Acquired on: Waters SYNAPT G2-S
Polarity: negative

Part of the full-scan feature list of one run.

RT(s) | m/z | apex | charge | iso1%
59 | 284.937 | 3.9e2 | - | -
59 | 213.001 | 3.6e2 | - | -
59 | 336.039 | 3.3e2 | - | -
59 | 335.062 | 3.1e2 | - | -
59 | 206.996 | 2.7e2 | - | -
59 | 839.227 | 2.1e2 | - | -
60 | 419.118 | 1.8e3 | - | -
60 | 187.072 | 1.0e3 | - | -
60 | 250.038 | 6.6e2 | - | -
60 | 383.118 | 5.5e2 | - | -
60 | 424.974 | 2.7e2 | - | -
60 | 100.076 | 2.5e2 | - | -
61 | 540.038 | 2.8e3 | - | -
61 | 611.044 | 2.4e3 | - | -
61 | 170.046 | 2.0e3 | - | -
61 | 558.048 | 1.4e3 | - | -
61 | 144.066 | 1.2e3 | - | -
61 | 151.040 | 9.8e2 | - | -
61 | 472.148 | 9.5e2 | - | -
61 | 141.018 | 8.2e2 | - | -
61 | 102.056 | 5.4e2 | - | -
61 | 399.937 | 5.3e2 | - | -
61 | 188.986 | 4.8e2 | - | -
61 | 285.074 | 4.8e2 | - | -
61 | 169.051 | 3.7e2 | - | -
61 | 126.056 | 2.6e2 | - | -
61 | 380.984 | 2.1e2 | - | -
61 | 340.993 | 1.8e2 | - | -
62 | 418.110 | 2.0e3 | - | -
62 | 455.086 | 1.8e3 | - | -
62 | 194.960 | 1.2e3 | - | -
62 | 297.002 | 1.1e3 | - | -
62 | 370.011 | 5.3e2 | - | -
62 | 184.985 | 4.4e2 | - | -
62 | 881.241 | 2.9e2 | - | -
62 | 194.991 | 2.8e2 | - | -
62 | 321.081 | 2.7e2 | - | -
62 | 400.943 | 2.6e2 | - | -
63 | 381.050 | 1.5e3 | - | -
63 | 293.033 | 1.4e3 | - | -
63 | 355.029 | 6.1e2 | - | -
63 | 327.034 | 4.9e2 | - | -
63 | 497.106 | 3.0e2 | - | -
63 | 417.035 | 2.5e2 | - | -
64 | 187.025 | 2.6e3 | - | -
64 | 189.040 | 2.4e3 | - | -
64 | 180.066 | 2.3e3 | - | -
64 | 382.137 | 1.4e3 | - | -
64 | 168.981 | 9.6e2 | - | -
64 | 324.075 | 7.8e2 | - | -
64 | 133.050 | 6.7e2 | - | -
64 | 163.040 | 4.8e2 | - | -
64 | 149.033 | 3.2e2 | - | -
64 | 477.089 | 2.8e2 | - | -
64 | 430.042 | 2.0e2 | - | -
64 | 322.057 | 1.8e2 | - | -
65 | 160.061 | 2.8e3 | - | -
65 | 224.988 | 2.2e3 | - | -
65 | 524.113 | 2.2e3 | - | -
65 | 279.072 | 1.2e3 | - | -
65 | 493.123 | 9.3e2 | - | -
65 | 303.082 | 8.6e2 | - | -
65 | 295.060 | 8.2e2 | - | -
65 | 231.099 | 7.3e2 | - | -
65 | 435.079 | 5.9e2 | - | -
65 | 218.049 | 5.1e2 | - | -
65 | 358.027 | 5.0e2 | - | -
65 | 221.067 | 4.4e2 | - | -
65 | 297.022 | 2.4e2 | - | -
65 | 652.090 | 2.3e2 | - | -
65 | 291.065 | 2.0e2 | - | -
66 | 135.029 | 1.7e3 | - | -
66 | 296.117 | 1.5e3 | - | -
66 | 207.015 | 1.1e3 | - | -
66 | 131.034 | 7.4e2 | - | -
66 | 371.022 | 4.6e2 | - | -
66 | 193.035 | 4.6e2 | - | -
66 | 203.996 | 3.6e2 | - | -
68 | 581.172 | 2.9e3 | 1 | 28
68 | 418.110 | 2.1e3 | - | -
68 | 269.028 | 8.0e2 | - | -
68 | 396.055 | 7.4e2 | - | -
68 | 228.996 | 7.1e2 | - | -
68 | 239.067 | 5.6e2 | - | -
68 | 354.085 | 4.2e2 | - | -
68 | 203.103 | 3.7e2 | - | -
69 | 174.077 | 1.7e3 | - | -
69 | 305.053 | 1.4e3 | - | -
69 | 225.051 | 8.6e2 | - | -
69 | 272.040 | 8.2e2 | - | -
69 | 190.965 | 7.0e2 | - | -
69 | 315.072 | 6.8e2 | - | -
69 | 217.976 | 6.1e2 | - | -
69 | 295.105 | 5.5e2 | - | -
69 | 314.019 | 5.4e2 | - | -
69 | 150.041 | 5.3e2 | - | -
69 | 299.037 | 5.2e2 | - | -
69 | 294.062 | 4.8e2 | - | -
69 | 286.005 | 4.5e2 | - | -
69 | 218.996 | 4.0e2 | - | -
69 | 282.061 | 2.7e2 | - | -
69 | 325.050 | 1.9e2 | - | -
70 | 145.014 | 1.7e3 | 1 | 13
70 | 217.035 | 1.2e3 | - | -
70 | 100.040 | 1.2e3 | - | -
70 | 357.085 | 1.2e3 | - | -
70 | 199.024 | 8.4e2 | - | -
70 | 286.103 | 7.7e2 | - | -
70 | 155.034 | 6.0e2 | - | -
70 | 173.986 | 5.5e2 | - | -
70 | 222.044 | 4.7e2 | - | -
70 | 428.043 | 4.6e2 | - | -
70 | 186.040 | 4.2e2 | - | -
70 | 103.039 | 4.1e2 | - | -
70 | 503.052 | 3.7e2 | - | -
70 | 127.040 | 3.6e2 | - | -
70 | 262.037 | 3.3e2 | - | -
70 | 246.098 | 2.5e2 | - | -
70 | 138.019 | 2.5e2 | - | -
71 | 302.087 | 2.5e3 | - | -
71 | 346.055 | 2.4e3 | - | -
71 | 206.997 | 2.2e3 | - | -
71 | 115.039 | 2.1e3 | - | -
71 | 142.051 | 1.9e3 | - | -
71 | 130.050 | 1.7e3 | - | -
71 | 181.011 | 1.4e3 | - | -
71 | 211.000 | 6.6e2 | - | -
71 | 232.082 | 5.5e2 | - | -
71 | 815.312 | 5.4e2 | - | -
71 | 341.049 | 4.6e2 | - | -
71 | 549.106 | 3.5e2 | - | -
71 | 602.242 | 3.2e2 | - | -
71 | 218.012 | 2.2e2 | - | -
72 | 267.108 | 2.1e3 | - | -
72 | 337.079 | 1.4e3 | - | -
72 | 179.034 | 8.9e2 | - | -
72 | 335.044 | 6.1e2 | - | -
72 | 306.119 | 4.5e2 | - | -
72 | 295.044 | 4.4e2 | - | -
72 | 395.109 | 3.5e2 | - | -
72 | 466.103 | 3.5e2 | - | -
72 | 355.071 | 3.3e2 | - | -
72 | 348.086 | 2.4e2 | - | -
72 | 247.081 | 2.3e2 | - | -
72 | 290.087 | 2.0e2 | - | -
73 | 260.023 | 2.8e3 | - | -
73 | 192.981 | 2.7e3 | - | -
73 | 218.066 | 2.7e3 | - | -
73 | 200.056 | 2.6e3 | - | -
73 | 125.024 | 2.4e3 | - | -
73 | 295.129 | 8.1e2 | - | -
73 | 156.066 | 7.2e2 | - | -
73 | 128.034 | 6.6e2 | - | -
73 | 272.078 | 6.1e2 | - | -
73 | 254.067 | 5.0e2 | - | -
73 | 121.029 | 4.2e2 | - | -
73 | 365.157 | 3.6e2 | - | -
73 | 486.184 | 3.1e2 | - | -
73 | 216.086 | 2.5e2 | - | -
73 | 120.012 | 1.9e2 | - | -
74 | 403.099 | 1.6e3 | - | -
74 | 170.045 | 1.4e3 | - | -
74 | 170.082 | 1.3e3 | - | -
74 | 257.078 | 1.3e3 | - | -
74 | 381.054 | 1.1e3 | - | -
74 | 188.056 | 8.8e2 | - | -
74 | 622.185 | 6.8e2 | - | -
74 | 304.102 | 6.3e2 | - | -
74 | 429.125 | 5.3e2 | - | -
74 | 261.056 | 4.7e2 | - | -
74 | 279.018 | 4.6e2 | - | -
75 | 162.022 | 2.2e3 | - | -
75 | 184.061 | 2.1e3 | - | -
75 | 172.061 | 1.8e3 | - | -
75 | 440.083 | 1.7e3 | 1 | 25
75 | 329.050 | 1.4e3 | 1 | 21
75 | 204.088 | 1.4e3 | - | -
75 | 230.066 | 7.1e2 | - | -
75 | 128.071 | 6.2e2 | - | -
75 | 193.015 | 5.3e2 | - | -
75 | 203.019 | 4.2e2 | - | -
75 | 276.108 | 3.4e2 | - | -
75 | 363.087 | 3.2e2 | - | -
75 | 212.056 | 2.8e2 | - | -
75 | 160.061 | 2.8e2 | - | -
75 | 149.024 | 2.7e2 | - | -
76 | 167.034 | 3.1e3 | - | -
76 | 308.080 | 2.7e3 | 1 | 19
76 | 165.022 | 2.1e3 | - | -
76 | 188.986 | 1.8e3 | - | -
76 | 183.027 | 1.2e3 | - | -
76 | 277.001 | 1.1e3 | - | -
76 | 497.114 | 9.2e2 | - | -
76 | 145.050 | 6.9e2 | - | -
76 | 191.055 | 5.8e2 | - | -
76 | 136.040 | 5.2e2 | - | -
76 | 383.024 | 2.4e2 | - | -
77 | 520.070 | 1.7e3 | - | -
77 | 345.080 | 1.4e3 | - | -
77 | 101.024 | 1.2e3 | - | -
